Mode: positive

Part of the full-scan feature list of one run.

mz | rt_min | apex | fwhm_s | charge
628.150 | 3.97 | 3.2e4 | 2 | -
629.386 | 3.97 | 2.8e4 | 2 | -
627.898 | 3.97 | 2.5e4 | 2 | 2
629.136 | 3.97 | 2.2e4 | 2 | 2
628.650 | 3.97 | 1.0e4 | 2 | -
507.115 | 3.97 | 1.0e4 | 2 | -
506.913 | 3.97 | 1.0e4 | 2 | -
508.108 | 3.97 | 8.2e3 | 2 | -
629.885 | 3.97 | 8.1e3 | 2 | -
833.169 | 3.97 | 7.6e3 | 2 | -
507.317 | 3.97 | 7.6e3 | 2 | -
503.708 | 3.97 | 6.1e3 | 2 | -
506.129 | 3.97 | 5.9e3 | 2 | -
516.121 | 3.98 | 1.0e4 | 2 | -
634.897 | 3.98 | 9.8e3 | 2 | -
630.377 | 3.98 | 9.6e3 | 2 | 2
831.181 | 3.98 | 7.7e3 | 3 | 3
515.131 | 3.98 | 6.2e3 | 2 | -
639.154 | 3.98 | 3.7e4 | 2 | -
640.394 | 3.98 | 3.2e4 | 2 | -
638.904 | 3.98 | 2.8e4 | 2 | 1
640.145 | 3.98 | 2.5e4 | 2 | 2
515.920 | 3.98 | 1.5e4 | 2 | -
515.720 | 3.98 | 1.4e4 | 2 | -
516.912 | 3.98 | 1.3e4 | 1 | -
845.859 | 3.98 | 1.2e4 | 2 | 3
639.657 | 3.98 | 1.2e4 | 2 | -
847.842 | 3.98 | 1.1e4 | 2 | -
255.942 | 3.98 | 1.0e4 | 5 | -
514.932 | 3.98 | 9.8e3 | 2 | -
516.709 | 3.98 | 9.3e3 | 2 | -
514.728 | 3.98 | 8.2e3 | 2 | -
517.115 | 3.98 | 7.0e3 | 2 | -
634.645 | 3.98 | 6.5e3 | 2 | 2
636.135 | 3.98 | 5.7e3 | 1 | -
511.523 | 3.98 | 5.7e3 | 2 | -
651.148 | 3.99 | 3.0e4 | 2 | 2
524.524 | 3.99 | 1.9e4 | 2 | -
641.638 | 3.99 | 1.5e4 | 2 | -
524.925 | 3.99 | 1.5e4 | 2 | -
650.665 | 3.99 | 1.4e4 | 1 | -
523.536 | 3.99 | 1.3e4 | 2 | -
651.899 | 3.99 | 1.2e4 | 2 | -
521.116 | 3.99 | 8.0e3 | 2 | -
645.654 | 3.99 | 7.3e3 | 2 | 2
521.519 | 3.99 | 6.3e3 | 2 | -
650.165 | 3.99 | 4.7e4 | 2 | -
651.398 | 3.99 | 4.0e4 | 2 | -
662.404 | 3.99 | 3.6e4 | 2 | 2
649.908 | 3.99 | 3.3e4 | 2 | 2
524.728 | 3.99 | 2.2e4 | 2 | -
525.721 | 3.99 | 1.6e4 | 2 | -
523.736 | 3.99 | 1.5e4 | 2 | -
652.390 | 3.99 | 1.4e4 | 2 | 2
525.519 | 3.99 | 1.4e4 | 1 | -
860.532 | 3.99 | 1.2e4 | 2 | 3
656.908 | 3.99 | 1.1e4 | 3 | -
523.937 | 3.99 | 1.1e4 | 2 | -
645.906 | 3.99 | 1.1e4 | 2 | -
862.186 | 3.99 | 1.1e4 | 2 | 3
520.331 | 3.99 | 1.0e4 | 2 | -
525.920 | 3.99 | 9.5e3 | 2 | -
521.321 | 3.99 | 8.6e3 | 2 | -
656.655 | 3.99 | 7.1e3 | 2 | 2
520.129 | 3.99 | 6.3e3 | 2 | -
661.169 | 4.00 | 5.4e4 | 2 | -
660.916 | 4.00 | 3.9e4 | 2 | 2
533.532 | 4.00 | 3.4e4 | 2 | -
662.158 | 4.00 | 3.4e4 | 2 | 2
533.334 | 4.00 | 2.7e4 | 2 | -
532.543 | 4.00 | 2.3e4 | 2 | -
533.734 | 4.00 | 2.3e4 | 2 | -
534.325 | 4.00 | 1.8e4 | 2 | -
661.672 | 4.00 | 1.7e4 | 2 | -
532.338 | 4.00 | 1.7e4 | 2 | -
532.742 | 4.00 | 1.6e4 | 2 | -
875.211 | 4.00 | 1.6e4 | 2 | 3
534.727 | 4.00 | 1.5e4 | 2 | -
530.125 | 4.00 | 1.4e4 | 2 | -
529.135 | 4.00 | 1.1e4 | 2 | -
533.933 | 4.00 | 1.0e4 | 2 | -
648.395 | 4.00 | 8.1e3 | 1 | -
530.328 | 4.00 | 7.7e3 | 1 | -
786.593 | 4.00 | 7.4e3 | 3 | -
528.935 | 4.00 | 7.0e3 | 1 | -
658.147 | 4.00 | 6.4e3 | 1 | -
673.412 | 4.00 | 5.0e4 | 2 | -
542.335 | 4.00 | 4.7e4 | 2 | -
671.922 | 4.00 | 3.9e4 | 2 | 2
673.162 | 4.00 | 3.8e4 | 2 | 2
541.346 | 4.00 | 3.0e4 | 2 | -
663.655 | 4.00 | 2.3e4 | 2 | -
672.678 | 4.00 | 2.2e4 | 2 | -
890.549 | 4.00 | 2.0e4 | 2 | -
889.881 | 4.00 | 1.9e4 | 2 | -
673.913 | 4.00 | 1.7e4 | 2 | -
891.536 | 4.00 | 1.5e4 | 3 | 3
667.920 | 4.00 | 1.3e4 | 2 | -
542.739 | 4.00 | 1.3e4 | 2 | -
876.861 | 4.00 | 1.2e4 | 2 | 3
538.729 | 4.00 | 1.1e4 | 2 | -
668.169 | 4.00 | 8.6e3 | 2 | -
669.158 | 4.00 | 6.0e3 | 2 | -
659.401 | 4.00 | 5.9e3 | 2 | -
664.630 | 4.00 | 5.7e3 | 1 | -
541.548 | 4.01 | 2.7e4 | 2 | -
541.145 | 4.01 | 2.6e4 | 2 | -
674.655 | 4.01 | 2.4e4 | 2 | -
543.133 | 4.01 | 2.2e4 | 2 | -
674.404 | 4.01 | 2.0e4 | 2 | -
551.541 | 4.01 | 2.0e4 | 2 | -
685.913 | 4.01 | 1.5e4 | 3 | -
537.940 | 4.01 | 1.4e4 | 2 | -
541.750 | 4.01 | 1.1e4 | 2 | -
537.740 | 4.01 | 9.9e3 | 2 | -
892.532 | 4.01 | 8.0e3 | 2 | -
539.927 | 4.01 | 6.8e3 | 2 | -
675.887 | 4.01 | 6.1e3 | 2 | -
298.045 | 4.01 | 3.9e4 | 1 | -
101.950 | 4.01 | 7.2e3 | 40 | -
273.955 | 4.01 | 6.1e3 | 5 | -
684.420 | 4.02 | 4.8e4 | 2 | -
550.945 | 4.02 | 4.5e4 | 2 | -
682.931 | 4.02 | 3.9e4 | 2 | 2
551.347 | 4.02 | 3.8e4 | 3 | -
552.137 | 4.02 | 3.6e4 | 2 | -
684.170 | 4.02 | 3.5e4 | 2 | 2
904.892 | 4.02 | 3.2e4 | 2 | -
550.351 | 4.02 | 3.0e4 | 2 | -
552.339 | 4.02 | 2.8e4 | 2 | -
551.935 | 4.02 | 2.8e4 | 2 | -
685.664 | 4.02 | 2.6e4 | 2 | -
905.227 | 4.02 | 2.2e4 | 2 | -
547.733 | 4.02 | 2.1e4 | 2 | -
906.542 | 4.02 | 2.1e4 | 2 | 3
684.922 | 4.02 | 1.9e4 | 2 | -
546.746 | 4.02 | 1.6e4 | 2 | -
550.551 | 4.02 | 1.5e4 | 2 | -
546.946 | 4.02 | 1.4e4 | 2 | -
553.127 | 4.02 | 1.3e4 | 3 | -
905.559 | 4.02 | 1.1e4 | 2 | -
908.206 | 4.02 | 8.9e3 | 2 | -
686.896 | 4.02 | 7.5e3 | 2 | -
553.917 | 4.02 | 6.4e3 | 2 | -
670.406 | 4.02 | 6.2e3 | 2 | -
686.165 | 4.02 | 5.7e3 | 2 | -
560.941 | 4.03 | 5.2e4 | 2 | -
559.159 | 4.03 | 5.1e4 | 2 | -
693.936 | 4.03 | 4.9e4 | 2 | 2
695.178 | 4.03 | 4.4e4 | 2 | 2
558.755 | 4.03 | 4.2e4 | 2 | -
561.143 | 4.03 | 3.7e4 | 2 | -
560.740 | 4.03 | 3.7e4 | 2 | -
696.670 | 4.03 | 3.1e4 | 2 | -
694.691 | 4.03 | 2.9e4 | 2 | -
560.350 | 4.03 | 2.7e4 | 2 | -
919.233 | 4.03 | 2.6e4 | 2 | 3
696.421 | 4.03 | 2.4e4 | 2 | 2
920.883 | 4.03 | 2.1e4 | 1 | 3
556.341 | 4.03 | 1.9e4 | 2 | -
556.743 | 4.03 | 1.8e4 | 1 | -
689.924 | 4.03 | 1.5e4 | 2 | -
561.341 | 4.03 | 1.5e4 | 2 | -
922.544 | 4.03 | 1.2e4 | 1 | 3
564.923 | 4.03 | 9.2e3 | 2 | -
572.145 | 4.03 | 7.7e3 | 2 | -
557.317 | 4.03 | 7.5e3 | 2 | -
561.518 | 4.03 | 6.3e3 | 2 | -
686.644 | 4.03 | 6.2e3 | 2 | -
567.963 | 4.03 | 5.2e4 | 2 | -
704.945 | 4.03 | 5.1e4 | 2 | 2
567.561 | 4.03 | 5.0e4 | 2 | -
706.184 | 4.03 | 4.7e4 | 2 | 2
569.545 | 4.03 | 4.4e4 | 2 | -
569.948 | 4.03 | 4.0e4 | 2 | -
707.675 | 4.03 | 3.6e4 | 2 | -
569.152 | 4.03 | 3.1e4 | 2 | -
705.696 | 4.03 | 3.0e4 | 2 | -
933.910 | 4.03 | 2.9e4 | 2 | 3
565.348 | 4.03 | 2.7e4 | 2 | 1
935.561 | 4.03 | 2.6e4 | 2 | 3
707.425 | 4.03 | 2.5e4 | 2 | -
706.935 | 4.03 | 2.4e4 | 2 | -
564.555 | 4.03 | 2.1e4 | 2 | -
565.147 | 4.03 | 1.9e4 | 2 | -
570.146 | 4.03 | 1.8e4 | 2 | -
564.155 | 4.03 | 1.6e4 | 2 | -
937.544 | 4.03 | 1.6e4 | 2 | -
565.545 | 4.03 | 1.5e4 | 1 | -
760.589 | 4.03 | 1.5e4 | 2 | -
708.177 | 4.03 | 1.3e4 | 2 | -
570.925 | 4.03 | 1.3e4 | 2 | -
580.950 | 4.03 | 1.3e4 | 2 | -
697.651 | 4.03 | 9.4e3 | 2 | -
571.126 | 4.03 | 9.2e3 | 2 | -
573.725 | 4.03 | 8.7e3 | 2 | -
570.324 | 4.03 | 8.1e3 | 2 | -
582.528 | 4.03 | 7.5e3 | 1 | -
239.962 | 4.03 | 6.9e3 | 4 | -
231.907 | 4.03 | 6.1e3 | 43 | -
574.723 | 4.03 | 6.0e3 | 2 | -
721.917 | 4.03 | 5.7e3 | 2 | -
717.189 | 4.04 | 5.0e4 | 2 | 2
577.961 | 4.04 | 3.6e4 | 2 | -
948.581 | 4.04 | 3.5e4 | 2 | 3
573.952 | 4.04 | 2.6e4 | 2 | -
568.164 | 4.04 | 2.2e4 | 2 | -
570.742 | 4.04 | 2.0e4 | 2 | 1
711.939 | 4.04 | 1.6e4 | 2 | -
579.743 | 4.04 | 1.3e4 | 2 | -
701.185 | 4.04 | 1.2e4 | 2 | -
589.756 | 4.04 | 1.2e4 | 2 | -
589.953 | 4.04 | 1.1e4 | 2 | -
708.906 | 4.04 | 1.0e4 | 2 | -
939.195 | 4.04 | 8.9e3 | 2 | -
692.416 | 4.04 | 8.8e3 | 3 | -
579.129 | 4.04 | 8.4e3 | 2 | -
583.529 | 4.04 | 7.8e3 | 2 | -
710.159 | 4.04 | 7.7e3 | 2 | -
708.656 | 4.04 | 7.7e3 | 2 | 2
712.912 | 4.04 | 6.7e3 | 1 | -
710.406 | 4.04 | 6.2e3 | 1 | -
711.410 | 4.04 | 6.1e3 | 1 | -
571.522 | 4.04 | 6.0e3 | 1 | -
578.350 | 4.04 | 5.2e4 | 2 | 1
715.946 | 4.04 | 4.9e4 | 2 | 2
718.683 | 4.04 | 3.6e4 | 2 | -
576.969 | 4.04 | 3.3e4 | 2 | -
716.702 | 4.04 | 3.1e4 | 2 | -
574.151 | 4.04 | 3.0e4 | 2 | 1
950.235 | 4.04 | 2.9e4 | 2 | 3
573.163 | 4.04 | 2.6e4 | 2 | -
717.937 | 4.04 | 2.6e4 | 2 | 2
582.168 | 4.04 | 2.6e4 | 2 | -
579.543 | 4.04 | 2.5e4 | 1 | -
578.952 | 4.04 | 2.3e4 | 2 | -
952.219 | 4.04 | 1.7e4 | 2 | -
578.158 | 4.04 | 1.6e4 | 2 | -
953.862 | 4.04 | 1.3e4 | 2 | -
719.183 | 4.04 | 1.2e4 | 2 | -
952.564 | 4.04 | 1.2e4 | 2 | -
712.191 | 4.04 | 1.2e4 | 2 | -
730.191 | 4.04 | 1.2e4 | 2 | -
721.161 | 4.04 | 1.1e4 | 2 | -
574.927 | 4.04 | 1.0e4 | 2 | 1
954.204 | 4.04 | 9.6e3 | 2 | -
719.664 | 4.04 | 9.5e3 | 2 | 2
414.337 | 4.04 | 8.9e3 | 1 | -
703.425 | 4.04 | 7.9e3 | 1 | -
579.928 | 4.04 | 6.5e3 | 1 | -
232.927 | 4.04 | 6.3e3 | 102 | -
586.767 | 4.05 | 5.1e4 | 2 | -
726.956 | 4.05 | 4.8e4 | 2 | 2
728.195 | 4.05 | 4.8e4 | 2 | 2
585.776 | 4.05 | 4.2e4 | 2 | -
729.689 | 4.05 | 3.8e4 | 2 | -
963.260 | 4.05 | 3.6e4 | 2 | 3
582.957 | 4.05 | 3.3e4 | 2 | -
727.710 | 4.05 | 3.3e4 | 2 | -
964.916 | 4.05 | 3.0e4 | 2 | 3
581.969 | 4.05 | 3.0e4 | 2 | -
728.946 | 4.05 | 2.9e4 | 2 | -
587.759 | 4.05 | 2.8e4 | 2 | -
729.936 | 4.05 | 2.6e4 | 2 | -
586.961 | 4.05 | 1.8e4 | 2 | -
577.163 | 4.05 | 1.7e4 | 2 | -
968.550 | 4.05 | 1.5e4 | 2 | -
966.566 | 4.05 | 1.4e4 | 2 | 3
723.450 | 4.05 | 1.1e4 | 2 | -
719.910 | 4.05 | 1.1e4 | 2 | -
953.544 | 4.05 | 9.9e3 | 1 | -
587.935 | 4.05 | 9.9e3 | 1 | -
721.416 | 4.05 | 9.4e3 | 1 | -
588.735 | 4.05 | 8.9e3 | 2 | -
592.332 | 4.05 | 8.6e3 | 2 | -
723.912 | 4.05 | 7.5e3 | 2 | -
737.960 | 4.05 | 5.2e4 | 2 | 2
739.202 | 4.05 | 5.0e4 | 2 | 2
977.935 | 4.05 | 3.9e4 | 2 | 3
979.591 | 4.05 | 3.3e4 | 2 | 3
596.563 | 4.05 | 2.9e4 | 2 | -
739.952 | 4.05 | 2.9e4 | 2 | 2
588.351 | 4.05 | 2.6e4 | 2 | -
590.567 | 4.05 | 2.0e4 | 2 | -
595.766 | 4.05 | 1.7e4 | 2 | -
600.140 | 4.05 | 1.4e4 | 2 | -
732.166 | 4.05 | 1.2e4 | 2 | 2
968.882 | 4.05 | 1.1e4 | 1 | -
597.542 | 4.05 | 1.1e4 | 2 | -
730.919 | 4.05 | 1.1e4 | 2 | -
732.417 | 4.05 | 1.1e4 | 2 | -
731.171 | 4.05 | 1.0e4 | 2 | -
592.540 | 4.05 | 9.7e3 | 2 | -
597.741 | 4.05 | 9.7e3 | 1 | -
733.697 | 4.05 | 9.6e3 | 2 | -
987.597 | 4.05 | 6.9e3 | 2 | -
594.582 | 4.06 | 4.4e4 | 2 | -
591.764 | 4.06 | 3.8e4 | 2 | -
740.695 | 4.06 | 3.8e4 | 2 | -
738.716 | 4.06 | 3.7e4 | 2 | -
590.771 | 4.06 | 3.5e4 | 2 | -
600.365 | 4.06 | 2.7e4 | 2 | -
596.942 | 4.06 | 2.6e4 | 2 | 1
597.342 | 4.06 | 2.3e4 | 2 | -
591.964 | 4.06 | 2.1e4 | 2 | -
981.572 | 4.06 | 1.9e4 | 2 | -
744.957 | 4.06 | 1.8e4 | 3 | -
605.743 | 4.06 | 1.7e4 | 2 | 1
580.552 | 4.06 | 1.6e4 | 2 | -
738.978 | 4.06 | 1.5e4 | 2 | -
599.144 | 4.06 | 1.4e4 | 2 | -
743.426 | 4.06 | 1.3e4 | 2 | -
741.924 | 4.06 | 1.2e4 | 2 | -
982.885 | 4.06 | 1.2e4 | 2 | 3
504.306 | 4.06 | 1.2e4 | 2 | -
596.742 | 4.06 | 1.2e4 | 2 | -
601.142 | 4.06 | 1.0e4 | 2 | -
714.435 | 4.06 | 9.2e3 | 2 | -
748.969 | 4.06 | 5.4e4 | 2 | 2
750.205 | 4.06 | 5.1e4 | 2 | 2
603.387 | 4.06 | 4.8e4 | 2 | -
605.370 | 4.06 | 4.4e4 | 2 | -
599.574 | 4.06 | 4.3e4 | 2 | -
992.611 | 4.06 | 3.8e4 | 2 | 3
600.567 | 4.06 | 3.6e4 | 2 | -
751.698 | 4.06 | 3.6e4 | 2 | 2
750.967 | 4.06 | 3.4e4 | 2 | -
751.449 | 4.06 | 3.3e4 | 2 | 2
994.264 | 4.06 | 3.0e4 | 2 | 3
603.579 | 4.06 | 2.5e4 | 3 | -
599.374 | 4.06 | 2.3e4 | 2 | -
606.146 | 4.06 | 2.3e4 | 2 | -
754.436 | 4.06 | 1.9e4 | 2 | -
996.240 | 4.06 | 1.9e4 | 2 | -
506.147 | 4.06 | 1.8e4 | 2 | -
754.178 | 4.06 | 1.8e4 | 2 | 2
996.588 | 4.06 | 1.8e4 | 2 | -
503.306 | 4.06 | 1.7e4 | 2 | 3
506.313 | 4.06 | 1.7e4 | 2 | -
743.178 | 4.06 | 1.6e4 | 2 | -
599.995 | 4.06 | 1.6e4 | 2 | -
998.235 | 4.06 | 1.6e4 | 2 | -
506.976 | 4.06 | 1.6e4 | 2 | -
601.343 | 4.06 | 1.5e4 | 2 | -
606.347 | 4.06 | 1.5e4 | 1 | -
607.367 | 4.06 | 1.3e4 | 2 | -
592.965 | 4.06 | 1.3e4 | 1 | -
608.945 | 4.06 | 1.3e4 | 1 | -
753.931 | 4.06 | 1.1e4 | 2 | -
609.945 | 4.06 | 1.0e4 | 1 | -
498.808 | 4.06 | 8.9e3 | 2 | -
602.544 | 4.06 | 8.1e3 | 2 | -
741.676 | 4.06 | 7.9e3 | 2 | 2
761.218 | 4.07 | 5.3e4 | 2 | 2
759.977 | 4.07 | 5.0e4 | 2 | 2
762.707 | 4.07 | 4.1e4 | 3 | -
608.377 | 4.07 | 3.8e4 | 2 | -
761.967 | 4.07 | 3.4e4 | 2 | -
513.652 | 4.07 | 3.0e4 | 2 | -
609.372 | 4.07 | 2.9e4 | 2 | -
762.959 | 4.07 | 2.8e4 | 2 | -
609.171 | 4.07 | 2.6e4 | 1 | -
600.766 | 4.07 | 2.5e4 | 2 | -
608.175 | 4.07 | 2.5e4 | 2 | -
514.653 | 4.07 | 2.4e4 | 2 | -
765.189 | 4.07 | 2.2e4 | 1 | 2
514.312 | 4.07 | 2.1e4 | 2 | -
622.183 | 4.07 | 2.1e4 | 2 | -
613.378 | 4.07 | 2.1e4 | 2 | -
510.817 | 4.07 | 1.9e4 | 2 | -
510.650 | 4.07 | 1.9e4 | 2 | -
507.973 | 4.07 | 1.8e4 | 2 | -
507.143 | 4.07 | 1.7e4 | 2 | -
601.766 | 4.07 | 1.6e4 | 2 | -
763.206 | 4.07 | 1.6e4 | 1 | -
617.753 | 4.07 | 1.5e4 | 2 | -
615.150 | 4.07 | 1.5e4 | 1 | -
515.480 | 4.07 | 1.5e4 | 2 | -
752.936 | 4.07 | 1.3e4 | 2 | -
510.992 | 4.07 | 1.3e4 | 2 | -
614.350 | 4.07 | 1.3e4 | 2 | -
607.946 | 4.07 | 1.3e4 | 2 | -
513.994 | 4.07 | 1.2e4 | 2 | -
610.145 | 4.07 | 1.2e4 | 2 | -
752.684 | 4.07 | 1.1e4 | 1 | 2
616.553 | 4.07 | 1.1e4 | 1 | -
618.550 | 4.07 | 9.9e3 | 2 | -
611.148 | 4.07 | 8.6e3 | 2 | -
618.748 | 4.07 | 8.3e3 | 1 | -
772.224 | 4.07 | 5.1e4 | 2 | 2
770.982 | 4.07 | 5.0e4 | 2 | 2
618.177 | 4.07 | 4.2e4 | 2 | 1
520.992 | 4.07 | 3.6e4 | 3 | -
617.387 | 4.07 | 3.5e4 | 2 | -
622.980 | 4.07 | 3.5e4 | 2 | -
521.817 | 4.07 | 3.5e4 | 3 | 3
614.173 | 4.07 | 3.4e4 | 2 | -
521.985 | 4.07 | 3.1e4 | 2 | -
520.825 | 4.07 | 2.7e4 | 3 | -
617.974 | 4.07 | 2.6e4 | 1 | -
